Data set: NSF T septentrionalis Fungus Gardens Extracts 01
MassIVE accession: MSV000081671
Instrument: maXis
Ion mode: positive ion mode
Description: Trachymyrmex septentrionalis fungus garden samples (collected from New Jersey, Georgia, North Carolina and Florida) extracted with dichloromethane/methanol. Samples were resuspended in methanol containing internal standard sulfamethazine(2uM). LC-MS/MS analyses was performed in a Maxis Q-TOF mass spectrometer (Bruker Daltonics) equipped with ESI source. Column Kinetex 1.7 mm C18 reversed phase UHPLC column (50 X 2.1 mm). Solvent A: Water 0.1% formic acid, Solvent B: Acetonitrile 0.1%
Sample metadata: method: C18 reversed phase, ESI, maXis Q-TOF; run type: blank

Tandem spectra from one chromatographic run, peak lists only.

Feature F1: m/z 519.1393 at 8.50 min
m/z       Intensity
-------------------
516.4613  5
415.0352  4
361.0443  5
360.0316  6
359.0286  7
355.0641  4
346.9709  7
345.9844  5
344.9786  17
341.0205  5
327.9682  7
327.0018  4
326.9666  9
302.0668  6
301.0576  22
300.0663  16
299.8488  3
299.0607  100
288.0529  4
284.0338  5
283.0522  4
282.0497  18
281.0478  16
267.9977  3
266.9980  4
239.0982  16
227.0238  7
225.0491  13

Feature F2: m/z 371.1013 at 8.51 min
m/z       Intensity
-------------------
304.0203  5
303.0194  22
300.0638  12
299.0623  43
287.0081  11
286.0122  20
285.0099  100
284.0249  2
283.0298  6
282.0559  3
281.0514  12
270.9702  6
269.9797  7
268.9785  33
267.9996  9
267.0000  51
265.0180  4
252.9675  2
250.9706  6
248.9864  2
225.0426  4

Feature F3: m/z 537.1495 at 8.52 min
m/z       Intensity
-------------------
374.0800  4
373.0821  9
371.1002  5
359.0303  9
357.0691  13
356.0686  31
355.0702  100
304.0195  4
303.0185  17
301.0623  6
300.0625  17
299.0620  68
288.0119  4
287.0056  13
286.0106  20
285.0091  78
283.0467  4
281.0493  16
269.9788  5
268.9817  19
267.9993  7
266.9999  29
227.0230  12
226.0441  13
225.0426  58
224.0638  10
223.0629  40
207.0332  8

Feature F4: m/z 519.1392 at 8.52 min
m/z       Intensity
-------------------
362.9794  12
359.0291  20
346.9722  9
345.9822  9
344.9802  33
341.0153  5
326.9708  25
317.0699  6
301.0576  25
300.0603  40
299.1198  4
299.0605  100
283.0568  12
283.0261  11
281.0508  21
281.0207  6
276.0101  5
269.0369  5
268.9728  6
267.9917  5
266.0201  7
263.1599  4
248.9899  5
241.0057  5
239.0991  9
225.0459  11
223.0652  7
196.8665  4

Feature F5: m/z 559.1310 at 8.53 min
m/z       Intensity
-------------------
559.1313  100
361.0255  3
359.0663  3
358.0645  4
357.0677  22
356.0680  9
355.0670  3
305.0202  3
302.0628  3
301.0605  13
300.0636  9
299.0600  8
288.0092  3
287.0052  12
286.0093  7
285.0101  10
283.0463  3
282.0460  2
270.9737  3
268.9995  3
229.0372  3
228.0413  2
227.0400  11
226.0431  5
225.0450  17
224.0609  5
223.0648  10
207.0346  3

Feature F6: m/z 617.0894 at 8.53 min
m/z       Intensity
-------------------
578.0792  6
576.1299  7
576.0868  8
562.1507  7
561.1314  45
560.1313  11
559.9874  12
559.1317  100
555.7426  7
549.7464  4
512.2852  7
499.3209  4
452.1562  6
429.1919  6
418.9986  10
379.3018  7
361.0271  5
347.9752  11
315.0049  5
310.2914  4
257.1165  7
223.0632  7

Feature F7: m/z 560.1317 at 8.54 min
m/z       Intensity
-------------------
560.1274  100
554.8946  6
376.0791  6
361.0337  6
360.0632  6
359.0671  18
358.0700  11
357.0626  13
338.2609  6
313.2185  6
303.0640  6
302.0607  11
301.0569  21
299.0641  7
288.0181  6
287.0013  11
286.0197  8
285.0014  7
284.0526  8
283.0460  6
244.0110  6
230.0158  6
229.0257  9
227.0087  6
226.0594  7
225.0497  17
223.0571  7
201.0083  8

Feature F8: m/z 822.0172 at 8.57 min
m/z       Intensity
-------------------
822.0125  100
820.3857  25
679.3578  21
659.6739  23
638.0346  23
615.0209  10
612.9535  12
605.0419  26
525.0419  23
485.0522  33
471.7617  22
458.2362  17
440.7625  27
432.9396  19
414.2726  38
394.9308  20
394.8882  17
278.9721  26
258.8197  25
242.9368  27

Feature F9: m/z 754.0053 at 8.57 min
m/z       Intensity
-------------------
751.4294  9
713.9505  52
713.0366  5
712.9557  18
711.9551  100
630.9820  12
565.5190  10
564.3211  9
558.9847  13
533.7939  6
527.1014  6
524.3582  7
489.9430  10
475.2783  13
470.2894  19
351.9524  9
293.2122  15
268.8574  10
254.8260  10
196.9768  22

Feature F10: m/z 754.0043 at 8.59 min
m/z       Intensity
-------------------
746.3909  8
734.0787  12
714.9308  7
713.9403  28
713.0115  7
712.9570  18
712.8875  8
711.9522  100
683.4249  7
642.9946  12
621.1343  7
599.9388  9
594.2131  8
579.9315  9
579.3894  8
561.1359  8
555.0699  11
491.0557  11
490.6561  13
488.1455  11
458.9692  15
416.2013  12
372.7352  11
339.9703  8
331.0340  9
252.9278  10
208.1799  13
192.9873  11

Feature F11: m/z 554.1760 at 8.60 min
m/z       Intensity
-------------------
551.6280  16
454.9313  16
454.7620  12
403.4631  17
376.3214  15
373.0853  17
358.0154  14
356.0710  14
355.0710  100
326.7346  12
304.0283  10
303.0175  25
301.0614  11
300.0902  12
299.0627  37
285.0138  44
283.0232  10
281.0535  17
277.0325  10
268.9794  12
268.0460  11
266.9935  22
229.0218  11
225.0409  36
224.0657  13
223.0644  63
207.0308  16
175.9910  11

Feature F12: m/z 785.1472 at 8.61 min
m/z       Intensity
-------------------
785.1473  100
769.6548  10
576.5652  8
549.4528  8
496.0011  8
493.0513  10
490.0639  9
477.9932  9
476.0048  10
473.0207  7
460.9555  10
419.9830  7
417.8094  7
416.0429  15
415.0374  8
384.9774  10
361.0246  11
359.0292  9
357.0636  10
355.0619  22
342.0284  14
341.3117  12
300.0766  12
297.0832  9
254.8240  12
225.0562  8
224.1084  11
209.0237  8

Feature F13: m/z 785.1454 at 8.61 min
m/z       Intensity
-------------------
785.1462  100
701.5770  4
697.3978  4
549.4828  4
422.9811  4
419.0429  6
418.0235  6
417.0419  11
415.0310  5
413.2675  5
361.0315  7
359.0230  7
356.9465  7
345.9715  4
345.2206  5
345.0026  4
344.0187  6
333.2090  5
313.2744  4
299.0608  5
286.8598  6
270.7953  5
268.9813  5
267.9944  5
256.8210  4
227.0410  5
225.0590  5
195.1017  7

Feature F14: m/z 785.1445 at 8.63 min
m/z       Intensity
-------------------
785.1482  100
747.6862  3
645.0828  3
528.6248  3
491.0648  2
427.2572  3
419.0386  4
418.0263  3
416.0489  4
415.0357  15
401.0036  4
360.0479  7
359.0284  4
357.0736  6
356.0561  3
355.0984  2
343.9997  4
343.0171  3
328.9621  4
327.1354  2
326.7740  3
303.0571  3
299.0600  7
292.1583  3
287.0217  4
286.0214  2
225.0577  4
225.0434  3

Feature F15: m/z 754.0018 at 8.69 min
m/z       Intensity
-------------------
749.4950  9
714.1156  9
713.9489  26
712.9631  20
711.9600  100
711.7674  16
695.3130  7
680.2678  8
655.4893  8
653.1136  12
612.8888  4
560.1298  11
533.2354  13
524.6659  9
477.9684  11
434.6812  13
423.8781  10
413.2632  9
389.0276  6
373.2788  9
355.8973  8
250.2168  11
244.8320  14
210.0030  7
187.1547  14

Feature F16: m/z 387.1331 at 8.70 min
m/z       Intensity
-------------------
385.3525  4
346.2494  3
331.2183  2
331.0757  2
302.0740  6
301.8380  2
301.0623  7
300.0637  19
299.0618  100
284.0281  3
283.2745  2
283.0603  5
283.0296  24
282.0449  2
281.0520  31
267.0013  7
265.0213  17
259.0610  4
248.9883  3
241.0900  3
231.1614  4
225.0437  4
223.0788  4
223.0594  3
201.0377  5
180.9432  3

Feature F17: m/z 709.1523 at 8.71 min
m/z       Intensity
-------------------
709.1506  100
706.5397  9
618.2446  5
460.2250  9
432.0831  6
431.0859  14
430.0917  9
417.0419  7
375.0748  5
361.0298  14
360.0334  20
358.0722  12
357.0671  26
356.0700  15
355.0693  11
348.1806  6
305.0230  8
301.0488  10
300.1149  13
299.0806  5
299.0531  6
275.2025  6
267.0006  6
239.0956  6
225.0548  6
223.0602  13
209.0105  6
203.0410  11

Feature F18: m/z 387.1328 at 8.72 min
m/z       Intensity
-------------------
384.3283  3
370.0738  3
333.7467  2
303.3065  2
302.0555  3
301.0539  10
300.0614  30
299.0623  100
287.9994  3
287.1519  3
287.0135  4
284.0374  6
283.0293  20
282.0500  7
281.0510  32
266.9942  15
266.0218  3
265.0200  7
259.0778  2
226.0328  3
225.0369  4
190.9996  4

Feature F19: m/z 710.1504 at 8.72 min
m/z       Intensity
-------------------
710.1488  100
692.1335  3
593.5593  3
543.4016  4
431.1063  3
373.0993  3
371.1079  3
366.1876  3
361.0235  9
359.0253  3
358.0694  10
357.0696  7
356.0646  6
355.0737  9
342.0184  4
302.0622  4
301.0575  6
299.0582  8
298.0808  3
294.0733  4
287.9964  3
285.0120  3
283.0577  5
282.0574  3
281.0519  6
256.8251  3
228.0198  4
226.0597  7

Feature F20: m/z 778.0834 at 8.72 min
m/z       Intensity
-------------------
768.1440  7
736.0295  5
726.0455  9
725.0762  4
695.0297  9
695.0021  9
694.0579  11
693.9873  100
651.0163  9
646.6484  7
604.5350  15
581.2887  9
578.5007  12
549.4957  6
541.9725  7
531.3171  12
519.1543  9
505.0140  7
493.0309  13
468.8076  12
467.4106  5
430.6721  11
407.8482  10
407.7765  5
338.2803  7
328.8395  7
260.1241  12
225.0454  9

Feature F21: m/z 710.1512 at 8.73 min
m/z       Intensity
-------------------
710.1494  100
708.5998  4
541.9457  3
505.0373  4
432.0942  3
430.0914  5
376.0736  3
373.7709  3
363.0295  4
362.0376  4
361.2791  4
361.0319  6
359.0606  3
357.0709  8
356.0710  3
355.0704  3
302.2460  3
301.0529  4
300.0638  5
299.0608  5
287.0057  3
283.0499  5
269.9874  4
227.0415  3
225.0585  9
224.0657  8
223.0598  6
220.9599  3

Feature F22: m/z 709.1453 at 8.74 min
m/z       Intensity
-------------------
709.1484  100
592.5209  6
430.0835  12
429.0952  7
375.0928  7
372.0881  9
362.0143  6
360.0405  8
359.7363  6
359.0722  9
358.0667  13
357.0709  26
356.0716  21
355.0709  20
335.1416  6
300.0687  9
284.0292  6
283.0443  7
281.0565  9
268.9965  8
267.0529  8
252.9392  6
226.0637  10
226.0396  9
225.0595  11
223.0659  15
211.0698  6
209.0289  6

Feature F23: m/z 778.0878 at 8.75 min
m/z       Intensity
-------------------
695.9839  9
694.9841  21
693.9849  100
649.7568  9
637.3295  9
561.9658  21
535.9653  10
483.2273  13
474.9981  13
420.0120  12
416.0393  11
415.0301  11
380.3561  12
376.7358  10
373.0903  9
359.0364  19
357.0496  18
356.0663  17
355.0623  39
349.2493  10
344.9710  11
341.0132  29
304.0005  11
299.0641  45
281.0460  10
227.0482  15
225.0522  8
223.0670  9

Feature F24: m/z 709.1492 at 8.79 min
m/z       Intensity
-------------------
709.1474  100
589.5316  2
432.0826  2
431.0838  6
430.0919  4
361.0259  3
360.0303  4
359.0623  3
358.0739  2
357.0691  12
356.0729  5
355.0693  16
344.0162  3
340.9073  4
301.0562  10
300.0620  3
299.0714  6
287.0061  3
283.0647  2
282.0503  2
281.0450  2
268.9765  2
266.9936  2
229.0172  3
227.0416  4
225.0615  3
224.0655  2
223.0702  6

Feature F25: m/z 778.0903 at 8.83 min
m/z       Intensity
-------------------
736.0285  6
694.9854  5
693.9922  100
629.4041  6
618.1903  5
591.5231  6
589.9020  8
561.9671  8
561.7361  9
541.0283  4
523.4850  5
516.0314  4
490.9642  5
482.1785  6
460.0188  10
457.2440  4
448.7691  9
445.2744  11
375.2611  6
354.3044  11
341.0221  6
282.8083  9
270.7722  8
256.9677  7
242.8503  6
228.8939  9
213.0007  6
181.9434  7

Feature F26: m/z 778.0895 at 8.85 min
m/z       Intensity
-------------------
775.5118  9
722.0161  7
718.4959  6
697.9379  6
695.0049  13
694.9693  11
693.9908  100
677.1500  5
644.1042  7
627.4791  6
611.2460  9
599.1433  11
592.5453  6
582.4406  5
562.9741  7
561.9838  7
533.9949  6
525.4882  6
523.4662  8
519.8674  6
467.9808  7
418.9822  6
418.6858  6
413.2641  7
386.2361  5
297.0843  8
274.8560  7
233.2310  6

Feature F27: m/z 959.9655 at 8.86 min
m/z       Intensity
-------------------
957.9863  100
955.7664  12
947.0066  6
942.6117  11
870.5541  12
865.0380  12
826.9522  9
810.1220  7
793.4880  6
752.1478  15
712.9569  10
709.9203  8
684.9985  9
679.6327  8
665.2114  13
622.9565  14
601.3544  6
586.7676  7
586.2432  12
576.5001  13
457.2480  11
421.7882  6
409.0520  10
311.1501  12
245.0966  16
217.0942  12

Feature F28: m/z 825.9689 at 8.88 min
m/z       Intensity
-------------------
825.9673  100
823.7947  6
823.0399  14
822.0015  3
809.0265  8
784.0059  4
783.0515  9
777.3341  5
757.0372  6
741.6154  6
733.1870  5
693.9991  12
693.9443  6
646.8344  4
638.0742  3
637.3480  6
555.3986  4
549.4868  5
492.9637  7
492.9039  3
474.3691  5
473.2621  7
361.7529  6
346.7951  11
315.0975  10
232.8805  7
202.0232  4
201.1286  5

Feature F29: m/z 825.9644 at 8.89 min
m/z       Intensity
-------------------
825.9670  100
823.7268  9
823.0482  6
822.0223  9
763.5142  9
736.5691  9
724.8455  8
701.9416  5
688.4366  6
657.0099  6
635.9363  9
604.9849  8
582.2977  5
576.4786  5
575.5063  4
559.0359  8
549.5338  6
499.3438  7
496.2676  6
473.7163  7
426.7641  6
387.2426  7
383.8589  9
313.0325  6
309.2213  4
308.8827  9
308.0161  4
211.1539  6

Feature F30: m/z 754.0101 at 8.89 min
m/z       Intensity
-------------------
722.3823  14
716.5129  8
713.9539  35
711.9570  100
711.8417  18
708.0063  16
677.1727  12
621.5040  17
613.4774  9
581.9299  11
580.0141  7
579.9223  9
561.0693  10
551.5209  19
490.0924  14
452.9053  10
441.2001  9
432.7772  12
428.1677  12
351.9164  11
343.7758  9
341.0817  7
314.9806  9
303.9448  8
276.9237  11
273.0276  17
261.1609  11
221.0432  12

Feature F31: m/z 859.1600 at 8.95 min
m/z       Intensity
-------------------
859.1666  100
857.3659  8
549.0550  5
491.0512  5
490.0740  6
490.0497  7
476.2486  7
461.9507  6
435.0616  7
430.0907  7
421.9965  6
420.9957  7
419.2285  5
415.0469  5
413.3648  6
400.9837  6
362.0256  9
359.1255  5
359.0371  7
357.0627  12
356.0764  5
341.0072  5
324.7372  5
304.2416  8
302.9975  6
270.9544  6
261.1291  7
241.1083  9

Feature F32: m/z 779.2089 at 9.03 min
m/z       Intensity
-------------------
776.8112  12
776.1326  6
736.0450  7
716.0494  8
694.9877  22
693.9868  100
619.4466  6
589.5478  5
574.0402  6
544.9288  7
510.7935  5
484.7636  7
452.3716  8
435.7564  5
430.0858  9
429.0956  8
420.7973  6
383.2337  6
371.0953  9
364.2791  8
357.0797  6
355.0683  11
338.3149  5
303.0149  7
301.0609  10
299.0619  9
214.9104  12
207.0238  9

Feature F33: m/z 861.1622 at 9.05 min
m/z       Intensity
-------------------
861.1659  84
859.1685  100
795.3184  5
695.1046  6
648.3305  5
634.6010  8
617.4584  6
580.9743  5
579.5262  5
566.0821  5
565.0421  8
536.1157  8
516.3800  7
502.6878  9
477.9980  5
474.9911  6
473.6947  6
447.7411  5
416.0327  9
400.9449  5
373.0961  5
360.0344  9
358.0722  6
356.0696  7
346.9762  6
328.7835  11
300.0833  8
284.8111  5

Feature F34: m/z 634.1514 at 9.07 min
m/z       Intensity
-------------------
634.1487  100
376.0623  3
362.0337  4
361.0331  4
360.0248  4
359.0681  3
359.0241  3
358.0698  12
357.0658  18
356.0700  7
355.0702  6
343.0081  5
303.0649  3
302.0619  8
301.0568  7
300.0603  7
299.0648  7
288.0030  3
287.0084  6
286.0110  5
285.0132  5
284.0458  5
268.9947  6
229.0161  3
227.0481  6
226.0424  3
225.0430  4
224.0593  5

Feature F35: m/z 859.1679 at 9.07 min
m/z       Intensity
-------------------
859.1570  100
838.9744  24
767.5138  16
765.8782  24
700.2720  18
643.2561  21
634.1463  34
633.1617  36
615.0402  16
566.0665  19
492.1246  21
486.2581  17
474.9986  19
418.9933  58
418.0309  18
417.0481  23
416.0340  19
406.9187  24
402.9786  20
387.0262  19
381.8071  23
375.0853  25
374.7268  17
372.1049  19
341.0263  21
340.9473  25
297.0835  18
211.1445  21

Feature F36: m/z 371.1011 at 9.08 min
m/z       Intensity
-------------------
369.4391  4
369.2984  4
355.0697  4
303.0743  4
303.0191  29
301.0922  4
301.0608  7
300.0603  10
299.0629  44
287.0060  14
286.0087  38
285.0109  100
284.0317  12
283.0536  7
283.0260  5
281.0522  11
270.9777  8
269.9764  12
268.9843  40
267.9958  6
266.9968  48
265.0097  4
258.2984  5
250.9742  7
245.0351  4
225.0399  3
207.0294  4
181.0847  5

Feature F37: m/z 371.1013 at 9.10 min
m/z       Intensity
-------------------
368.3351  5
353.1504  3
351.2135  4
312.1660  5
304.0181  9
303.0192  36
301.0631  10
300.0884  4
300.0614  7
299.0592  31
287.0023  21
286.0096  42
285.0124  100
284.0365  4
283.0276  15
281.9547  6
281.0530  25
270.9815  6
269.9756  8
268.9821  60
267.9962  17
267.0000  35
265.0324  6
263.0666  4
253.9738  6
233.9934  3
227.0508  4
210.9801  4

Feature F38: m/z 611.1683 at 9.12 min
m/z       Intensity
-------------------
470.4016  7
429.0881  7
419.0052  7
415.0569  7
373.0791  8
371.1044  26
361.0234  12
360.0244  7
359.0283  36
358.0703  7
356.0680  29
355.0692  100
343.0078  7
341.0149  20
303.0207  12
301.0518  8
300.0600  8
299.0598  24
287.0136  8
286.0103  8
285.0107  60
281.0529  15
268.9946  7
267.0001  8
227.0348  9
225.0474  7
224.0625  11
223.0622  21

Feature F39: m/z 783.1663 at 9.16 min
m/z       Intensity
-------------------
783.1685  100
781.2346  5
779.3706  4
745.0837  5
697.0048  4
682.1085  4
675.5215  4
672.4780  4
603.4794  4
537.0951  3
515.8149  4
497.0935  4
476.1973  4
458.8845  4
418.0367  4
371.1036  5
365.7544  4
356.0671  10
355.3190  6
355.0703  10
344.2165  5
317.1068  6
303.0567  4
299.0583  4
298.0831  3
297.0266  5
281.0529  10
226.0387  4

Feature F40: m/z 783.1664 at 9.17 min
m/z       Intensity
-------------------
783.1659  100
781.4091  23
695.0474  18
668.5681  17
662.7297  19
650.1862  20
580.0034  16
550.4810  18
457.8906  16
448.2628  21
433.0885  23
429.7314  23
425.0484  15
388.8748  19
373.0991  19
359.0731  16
358.0561  29
356.0617  15
355.0679  16
316.7510  16
299.0694  38
228.0277  19
226.0602  24
225.0525  30
224.0670  18
223.0623  18
207.0350  18
178.1059  19

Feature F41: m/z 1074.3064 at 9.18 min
m/z       Intensity
-------------------
1056.1805 8
1050.6412 9
1029.1458 10
707.4752  9
523.4656  14
447.1126  19
445.1191  19
431.0879  11
430.0754  9
429.0880  34
421.3512  11
415.0411  15
373.0819  14
372.1057  17
371.0971  29
360.0268  9
359.0323  18
357.0662  21
356.0726  25
355.0700  100
341.0205  9
304.0185  9
300.0662  8
299.0592  35
285.0128  23
239.1096  10
225.0665  14
224.0614  8

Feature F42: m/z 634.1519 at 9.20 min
m/z       Intensity
-------------------
634.1517  100
494.6844  14
491.3129  9
442.7738  11
418.0323  10
416.0356  13
411.0299  17
395.2425  11
392.8020  13
392.3183  10
362.0363  8
358.0450  11
357.0846  12
343.0084  13
341.1831  15
330.9547  13
301.0598  10
288.0031  11
286.0019  15
262.8555  16
247.0997  14
235.2013  17
229.0221  8
225.0385  15
207.9968  15
188.9576  20
184.0764  14

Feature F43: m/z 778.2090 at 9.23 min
m/z       Intensity
-------------------
694.9916  21
693.9896  67
561.9632  9
431.0843  9
430.0914  19
429.0836  31
373.0815  17
361.0248  15
360.0331  17
359.0548  15
359.0232  18
357.0616  18
356.0739  25
355.0684  100
301.0591  16
300.0603  17
299.0606  25
297.0935  12
284.8234  7
283.0471  17
281.0510  24
245.2331  8
226.0455  10
225.0441  51
224.0650  27
223.0982  7
223.0635  53
184.0400  8

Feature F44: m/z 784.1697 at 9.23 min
m/z       Intensity
-------------------
784.1682  100
544.1122  4
447.0887  4
431.0897  10
430.0859  8
418.0375  4
396.8430  4
375.0805  6
365.0436  4
361.0395  6
360.0308  7
359.0642  5
358.0692  14
357.0787  9
356.0698  9
355.0810  8
346.9688  6
343.0656  4
341.1251  6
341.0134  5
316.9939  5
302.0661  4
301.0607  10
299.0662  5
287.8386  4
281.0603  4
224.0663  8
223.0579  4

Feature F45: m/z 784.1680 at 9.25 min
m/z       Intensity
-------------------
784.1663  100
695.0189  3
682.2622  2
660.9906  2
434.1099  2
431.0808  6
430.0898  5
429.0897  3
362.0328  2
361.0331  4
360.0264  7
357.0695  7
356.0722  9
355.0673  5
344.6516  2
341.0237  3
305.0588  2
302.0601  4
301.0667  4
300.0681  7
299.0686  4
285.0210  2
229.0198  2
227.0419  3
226.0615  2
224.0619  2
184.0748  2
180.8799  2

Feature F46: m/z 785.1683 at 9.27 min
m/z       Intensity
-------------------
785.1570  39
783.1606  100
782.1812  11
781.2272  12
713.0339  9
705.1492  6
686.9186  8
685.9827  6
662.9343  6
658.3355  9
629.9820  12
617.3703  8
608.9919  10
603.7273  6
549.4948  11
534.8400  7
504.2130  8
416.1850  10
375.0857  6
363.0122  8
362.7374  9
356.0764  7
343.0169  7
322.9502  11
314.9677  7
303.0496  8
242.8384  13
203.0339  8

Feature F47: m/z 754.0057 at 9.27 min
m/z       Intensity
-------------------
721.4343  13
715.4222  7
713.9865  27
713.9498  20
712.9681  16
711.9539  100
701.0095  11
626.2459  8
603.5228  8
585.7114  11
579.4576  10
564.4979  15
511.9924  9
482.2542  9
462.6765  9
415.2966  8
358.8712  13
349.0072  8
345.0344  12
332.7788  10
302.1561  11
295.1311  11
291.1176  13
266.0970  11
236.1076  16
231.7931  11
188.9089  18
176.9949  19

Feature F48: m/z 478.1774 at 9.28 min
m/z       Intensity
-------------------
401.2046  9
385.0650  8
376.0712  9
355.0663  31
304.0316  11
303.0173  25
301.0586  29
300.0616  22
299.0610  100
288.0173  9
286.0072  44
285.0105  55
284.0424  13
283.0620  14
283.0243  10
282.0473  18
281.0514  23
268.9793  10
268.0039  17
266.9984  15
254.9177  12
239.0963  19
226.0879  9
226.0408  27
225.0431  93
224.0642  10
223.0710  28
222.0867  14

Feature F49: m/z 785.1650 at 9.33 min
m/z       Intensity
-------------------
785.1624  100
783.1727  85
781.3777  8
769.6646  10
765.1509  7
726.4957  7
724.1503  10
721.3657  9
669.9269  9
669.4279  10
604.5392  7
576.9244  10
567.9644  11
509.2161  7
419.0093  7
395.0081  11
392.1619  9
371.0915  9
361.0346  11
356.0697  9
320.9077  9
308.8195  8
300.0587  9
279.2299  7
225.0632  7
193.1279  12
188.0385  12
184.0863  15

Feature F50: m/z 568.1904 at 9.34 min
m/z       Intensity
-------------------
445.3195  8
415.0339  20
374.0831  18
356.1356  8
356.0712  15
355.0684  25
344.9748  31
341.0173  9
310.3060  12
303.0317  14
301.0545  22
300.0570  20
299.0614  71
286.0158  12
285.0073  73
283.0511  8
281.0484  27
267.0001  14
239.0805  24
238.0778  28
237.0793  100
227.0237  19
226.0475  18
225.0423  48
224.0595  10
223.0671  34
209.0326  8
207.0285  8

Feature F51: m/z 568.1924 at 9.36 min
m/z       Intensity
-------------------
415.0370  6
373.0798  6
359.0269  8
357.0670  8
356.0702  25
355.0742  46
345.9761  5
344.9740  7
303.0227  7
301.0594  19
300.0626  23
299.0610  87
287.0083  11
286.0085  9
285.0117  28
283.0383  7
282.2791  5
282.0510  12
281.0534  35
268.9804  11
266.9990  13
239.0823  8
238.0808  14
237.0795  100
227.0413  7
225.0421  31
224.0614  9
223.0636  26
